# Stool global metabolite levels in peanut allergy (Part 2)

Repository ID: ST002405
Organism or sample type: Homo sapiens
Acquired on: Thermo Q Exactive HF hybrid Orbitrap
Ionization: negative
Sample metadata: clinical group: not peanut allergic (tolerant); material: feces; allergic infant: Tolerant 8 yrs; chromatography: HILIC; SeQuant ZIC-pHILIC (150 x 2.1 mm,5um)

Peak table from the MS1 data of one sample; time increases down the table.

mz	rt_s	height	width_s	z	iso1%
194.0580	774	1.8e5	18	2	20
113.0236	774	6.6e4	24	-	-
178.0718	774	6.4e4	19	-	-
271.1047	774	4.6e4	16	-	-
247.0307	776	1.4e5	16	-	-
194.0383	776	1.3e5	46	1	20
239.0164	776	1.1e5	14	-	-
178.0713	776	5.9e4	17	-	-
227.0194	777	6.1e4	13	-	-
101.0599	778	1.8e5	49	-	-
132.9852	780	1.4e5	5	-	-
96.9688	780	7.5e4	68	-	-
121.0288	781	1.9e5	13	-	-
148.9908	781	1.7e5	10	-	-
133.0408	782	2.9e5	5	-	-
202.0352	782	5.2e4	24	-	-
129.0914	782	5.1e4	10	-	-
283.0671	782	5.0e4	15	-	-
131.0707	782	4.7e4	25	-	-
187.0242	782	4.6e4	14	-	-
166.0141	782	4.4e4	13	-	-
247.0457	783	2.0e5	15	1	11
262.0567	783	1.2e5	18	1	14
349.1616	783	7.7e4	20	1	20
96.9688	785	6.8e4	6	-	-
135.0444	785	4.8e4	16	-	-
102.0550	786	5.2e4	30	-	-
94.9627	786	4.7e4	41	-	-
93.0004	786	4.7e4	31	-	-
114.9808	787	5.2e4	7	-	-
123.9014	787	4.6e4	32	-	-
119.0342	787	4.6e4	11	-	-
116.0061	788	1.1e5	10	-	-
257.1506	788	1.1e5	14	-	-
307.1510	788	7.4e4	13	-	-
75.0077	788	5.7e4	90	-	-
299.1361	788	5.7e4	13	-	-
151.0390	788	4.8e4	22	-	-
118.0500	788	4.7e4	20	-	-
93.0178	788	4.5e4	19	-	-
190.0350	790	1.0e5	16	-	-
90.0267	790	7.0e4	10	-	-
134.9602	790	6.5e4	30	-	-
92.0205	790	5.7e4	57	-	-
131.0901	790	5.7e4	14	-	-
131.0708	790	5.3e4	25	-	-
128.0343	790	5.0e4	30	-	-
72.9921	790	4.6e4	14	-	-
165.0547	790	4.5e4	20	-	-
96.9765	790	4.4e4	17	-	-
235.0455	791	1.8e5	19	1	7
133.3783	791	1.4e5	16	-	-
132.6499	791	1.3e5	16	-	-
190.0355	791	9.0e4	15	-	-
267.0359	791	8.1e4	11	-	-
215.0168	791	6.3e4	26	-	-
159.0657	791	5.7e4	28	-	-
89.0384	791	5.6e4	30	-	-
403.0882	791	5.2e4	13	-	-
125.0349	791	4.5e4	24	-	-
205.0348	792	3.2e5	16	1	9
71.0127	792	2.2e5	9	-	-
154.9955	792	2.2e5	14	-	-
289.0177	792	1.6e5	11	-	-
74.9927	792	1.5e5	32	1	10
131.0345	792	9.6e4	15	-	-
275.0217	792	9.6e4	9	-	-
129.0551	792	7.7e4	35	-	-
122.9668	792	6.9e4	13	-	-
163.0606	792	6.2e4	9	-	-
102.0551	792	4.8e4	34	-	-
148.0431	792	4.7e4	27	-	-
194.9881	792	4.6e4	14	-	-
457.1198	794	8.3e4	45	-	-
327.0567	794	5.9e4	11	-	-
308.9921	794	5.7e4	9	-	-
111.0191	795	1.3e5	13	-	-
129.0550	795	7.3e4	49	-	-
91.0390	795	6.5e4	11	-	-
123.9014	795	5.2e4	18	-	-
132.9585	795	5.0e4	19	-	-
165.0553	795	4.9e4	34	-	-
227.2015	795	4.4e4	15	-	-
143.1071	796	3.2e5	175	-	-
121.0287	796	2.0e5	45	-	-
503.1617	796	1.4e5	37	-	-
129.0915	796	5.1e4	23	-	-
89.0084	796	4.8e4	23	-	-
71.0127	797	1.6e5	6	-	-
166.0538	797	8.9e4	48	-	-
122.0240	797	8.7e4	25	-	-
87.0078	797	6.4e4	21	-	-
113.0236	797	5.3e4	23	-	-
115.0392	797	5.3e4	17	-	-
236.9877	797	4.7e4	14	-	-
132.9839	799	1.3e5	14	-	-
115.0756	800	1.4e5	14	-	-
165.0187	800	1.3e5	18	-	-
164.0712	800	1.0e5	194	-	-
273.1457	800	9.0e4	16	-	-
89.0081	800	5.7e4	35	-	-
151.0395	800	4.6e4	29	-	-
325.0716	801	1.3e5	20	1	19
111.0191	802	1.2e5	32	-	-
118.0501	803	4.6e4	19	-	-
159.1132	805	8.2e4	21	-	-
231.1349	805	5.8e4	14	-	-
277.1402	805	4.8e4	23	1	12
96.9763	805	4.7e4	10	-	-
131.0344	806	5.4e4	14	-	-
182.0124	807	1.1e5	11	-	-
203.0669	809	8.8e4	15	1	6
179.0556	810	1.2e5	15	-	-
115.0392	810	5.1e4	9	-	-
134.9603	810	4.8e4	6	-	-
355.0880	810	4.5e4	23	-	-
217.0350	811	2.1e5	13	1	7
132.9861	811	1.2e5	8	-	-
185.0086	811	8.1e4	14	-	-
80.9641	811	7.8e4	17	-	-
159.1133	811	6.7e4	9	-	-
152.9510	812	2.1e5	9	-	-
95.9792	812	7.5e4	34	-	-
217.1189	812	6.6e4	18	1	18
267.1075	812	5.2e4	13	-	-
93.0002	812	4.7e4	49	-	-
166.0538	814	9.9e4	92	-	-
191.0193	814	9.4e4	18	-	-
80.9641	814	8.3e4	13	-	-
133.0863	814	7.5e4	14	-	-
125.0349	814	4.7e4	22	-	-
174.9677	815	1.8e5	14	-	-
153.9851	815	8.7e4	10	-	-
306.0832	815	5.1e4	14	-	-
96.9764	815	4.4e4	13	-	-
101.0598	818	1.8e5	39	-	-
270.0731	819	8.3e4	13	-	-
295.0670	819	5.4e4	15	-	-
98.0237	819	5.0e4	18	-	-
71.0128	819	4.6e4	69	-	-
122.9669	821	5.4e4	28	-	-
166.9570	822	8.0e4	14	-	-
356.1465	826	7.4e4	14	1	20
140.9650	826	4.9e4	19	-	-
128.0346	826	4.4e4	24	-	-
317.1466	828	2.1e5	15	1	10
122.9668	828	5.3e4	9	-	-
244.1666	829	1.4e5	23	-	-
225.0401	829	5.6e4	15	-	-
285.1318	829	4.5e4	13	-	-
101.0235	830	1.8e5	29	1	4
131.0344	830	5.9e4	19	-	-
175.0356	831	1.5e5	13	1	5
247.0459	833	8.0e4	14	1	8
76.9689	833	4.9e4	73	-	-
122.9667	834	6.1e4	5	-	-
92.0206	834	5.4e4	39	-	-
117.0185	835	8.5e4	44	-	-
199.9690	839	1.8e5	13	-	-
188.0196	839	8.2e4	13	1	8
359.1194	839	5.3e4	29	1	17
209.0452	840	5.6e4	17	-	-
121.0287	841	1.7e5	47	1	5
275.0887	843	7.7e4	13	1	10
131.0343	845	5.2e4	23	-	-
665.2149	848	4.4e4	44	1	32
140.9650	849	5.1e4	34	-	-
115.0393	853	4.5e4	36	-	-
134.9605	853	4.4e4	42	-	-
101.0234	855	1.7e5	161	-	-
111.0191	855	1.3e5	226	-	-
122.9668	855	7.7e4	34	-	-
203.1034	859	1.1e5	18	1	7
172.9575	859	9.1e4	58	-	-
95.9792	859	7.6e4	86	-	-
146.9653	862	7.7e4	58	-	-
307.1512	863	1.0e5	20	1	12
243.0179	863	6.7e4	17	-	-
91.0389	864	1.0e5	85	-	-
231.1095	864	5.6e4	17	-	-
168.9807	866	2.6e5	13	1	2
133.0863	866	7.2e4	52	-	-
90.0267	866	5.5e4	76	-	-
241.0021	867	4.9e4	14	-	-
279.0181	871	1.3e5	14	1	8
117.0185	871	7.4e4	23	-	-
156.9426	872	7.3e4	64	-	-
188.9389	872	7.2e4	65	-	-
122.9668	875	7.5e4	13	-	-
166.9569	876	9.7e4	78	-	-
140.9650	877	6.0e4	34	1	12
96.9686	878	2.6e5	73	-	-
189.0876	878	1.1e5	13	1	8
162.9596	878	4.5e4	23	-	-
369.0673	881	9.6e4	15	-	-
129.0550	881	4.9e4	8	-	-
189.0401	882	1.8e5	16	1	6
277.1405	882	1.2e5	23	1	10
122.9669	882	7.5e4	11	-	-
133.0863	882	7.4e4	28	-	-
